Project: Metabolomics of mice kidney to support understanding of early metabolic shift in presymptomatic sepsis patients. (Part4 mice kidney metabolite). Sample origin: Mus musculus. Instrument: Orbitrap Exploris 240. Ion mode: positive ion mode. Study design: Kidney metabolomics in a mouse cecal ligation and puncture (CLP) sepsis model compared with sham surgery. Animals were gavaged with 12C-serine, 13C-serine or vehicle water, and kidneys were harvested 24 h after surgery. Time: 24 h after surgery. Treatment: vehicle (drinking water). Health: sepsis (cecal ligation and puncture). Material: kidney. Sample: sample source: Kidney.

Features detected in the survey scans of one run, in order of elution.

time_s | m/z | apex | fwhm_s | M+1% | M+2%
295 | 359.240 | 1.2e6 | 3 | 14 | -
295 | 164.057 | 6.5e5 | 3 | - | -
295 | 535.306 | 5.5e5 | 3 | 93 | -
295 | 415.196 | 4.6e5 | 5 | 39 | -
295 | 320.182 | 4.2e5 | 3 | - | -
296 | 251.064 | 2.6e6 | 3 | 10 | -
296 | 113.035 | 1.1e6 | 3 | - | -
296 | 489.249 | 9.5e5 | 3 | 56 | -
296 | 222.656 | 7.3e5 | 3 | 21 | -
296 | 165.041 | 6.1e5 | 3 | - | -
296 | 145.050 | 4.0e5 | 3 | - | -
296 | 81.033 | 3.3e5 | 3 | - | -
296 | 317.699 | 3.1e5 | 3 | 31 | -
297 | 153.066 | 2.7e6 | 3 | 8 | -
297 | 291.672 | 2.4e6 | 3 | 29 | -
297 | 206.139 | 2.2e6 | 3 | 21 | -
297 | 197.626 | 1.6e6 | 3 | 21 | -
297 | 260.197 | 1.4e6 | 3 | 10 | -
297 | 154.050 | 9.7e5 | 3 | - | -
297 | 278.125 | 7.6e5 | 3 | - | -
297 | 582.336 | 5.6e5 | 2 | - | -
297 | 175.048 | 4.8e5 | 3 | - | -
297 | 311.665 | 3.5e5 | 3 | - | -
297 | 356.745 | 1.1e6 | 3 | 36 | -
297 | 253.118 | 9.9e5 | 3 | - | -
297 | 260.635 | 9.7e5 | 3 | - | -
297 | 430.241 | 7.4e5 | 3 | 20 | -
297 | 270.156 | 5.6e5 | 3 | - | -
297 | 398.204 | 5.0e5 | 3 | - | -
297 | 520.263 | 3.8e5 | 3 | - | -
297 | 262.165 | 3.7e5 | 3 | - | -
297 | 359.265 | 3.2e5 | 3 | - | -
298 | 174.124 | 6.8e5 | 3 | - | -
298 | 112.050 | 5.7e5 | 3 | - | -
298 | 422.240 | 4.4e5 | 2 | 25 | -
298 | 301.151 | 4.2e5 | 3 | 11 | -
299 | 482.236 | 1.8e6 | 3 | 21 | -
299 | 465.293 | 7.0e5 | 2 | 68 | -
299 | 292.133 | 5.8e5 | 3 | - | -
299 | 264.144 | 4.3e5 | 5 | 14 | -
299 | 231.134 | 4.2e5 | 3 | - | -
299 | 176.092 | 4.2e5 | 3 | - | -
299 | 187.058 | 4.0e5 | 3 | - | -
299 | 131.070 | 3.6e5 | 7 | - | -
299 | 86.060 | 9.2e5 | 3 | - | -
299 | 568.977 | 6.9e5 | 3 | 101 | -
299 | 208.100 | 5.5e5 | 3 | - | -
299 | 240.650 | 3.5e5 | 3 | - | -
299 | 146.081 | 3.4e5 | 3 | - | -
299 | 478.108 | 3.1e5 | 3 | - | -
300 | 385.129 | 7.8e5 | 3 | - | -
300 | 244.129 | 7.7e5 | 3 | - | -
300 | 417.246 | 5.4e5 | 3 | - | -
300 | 562.674 | 3.5e5 | 3 | 108 | -
300 | 136.076 | 3.1e5 | 3 | - | -
301 | 498.256 | 2.1e6 | 3 | 24 | -
301 | 147.047 | 1.9e6 | 3 | - | -
301 | 164.074 | 1.3e6 | 3 | - | -
301 | 222.112 | 1.1e6 | 9 | - | -
301 | 467.267 | 7.1e5 | 3 | 67 | -
301 | 225.121 | 6.7e5 | 3 | - | -
301 | 448.277 | 3.7e5 | 3 | - | -
301 | 290.171 | 3.2e5 | 4 | - | -
301 | 246.206 | 3.2e5 | 3 | - | -
301 | 338.183 | 3.1e5 | 3 | - | -
301 | 246.145 | 2.4e6 | 3 | - | -
301 | 320.171 | 2.0e6 | 3 | 15 | -
301 | 268.127 | 7.0e5 | 3 | - | -
301 | 70.065 | 5.4e5 | 3 | - | -
301 | 157.097 | 3.8e5 | 3 | - | -
301 | 322.214 | 3.8e5 | 4 | - | -
301 | 413.215 | 3.7e5 | 3 | - | -
301 | 293.113 | 3.7e5 | 2 | - | -
302 | 436.272 | 1.0e6 | 3 | 49 | -
302 | 117.959 | 8.7e5 | 71 | - | -
302 | 359.265 | 6.6e5 | 3 | 17 | -
302 | 406.746 | 4.3e5 | 3 | - | -
302 | 422.229 | 3.5e5 | 3 | - | -
302 | 340.198 | 3.5e5 | 3 | 18 | -
302 | 432.209 | 3.3e5 | 3 | - | -
303 | 387.272 | 2.3e6 | 3 | 15 | -
303 | 471.220 | 1.4e6 | 3 | 22 | -
303 | 359.240 | 1.3e6 | 3 | - | -
303 | 515.192 | 1.1e6 | 2 | - | -
303 | 556.284 | 9.4e5 | 2 | - | -
303 | 326.182 | 7.2e5 | 3 | 15 | -
303 | 432.155 | 6.3e5 | 2 | - | -
303 | 257.113 | 6.0e5 | 5 | - | -
303 | 632.842 | 5.7e5 | 3 | 77 | -
303 | 514.226 | 3.9e5 | 2 | - | -
303 | 575.125 | 8.2e5 | 3 | - | -
303 | 370.209 | 7.9e5 | 3 | - | -
303 | 153.066 | 6.8e5 | 3 | - | -
303 | 138.043 | 6.5e5 | 3 | - | -
303 | 459.292 | 6.4e5 | 3 | - | -
303 | 276.144 | 5.7e5 | 3 | - | -
303 | 369.013 | 4.6e5 | 3 | - | -
303 | 187.108 | 4.3e5 | 3 | - | -
303 | 317.182 | 3.2e5 | 6 | 16 | -
304 | 307.044 | 1.2e6 | 5 | 11 | 8
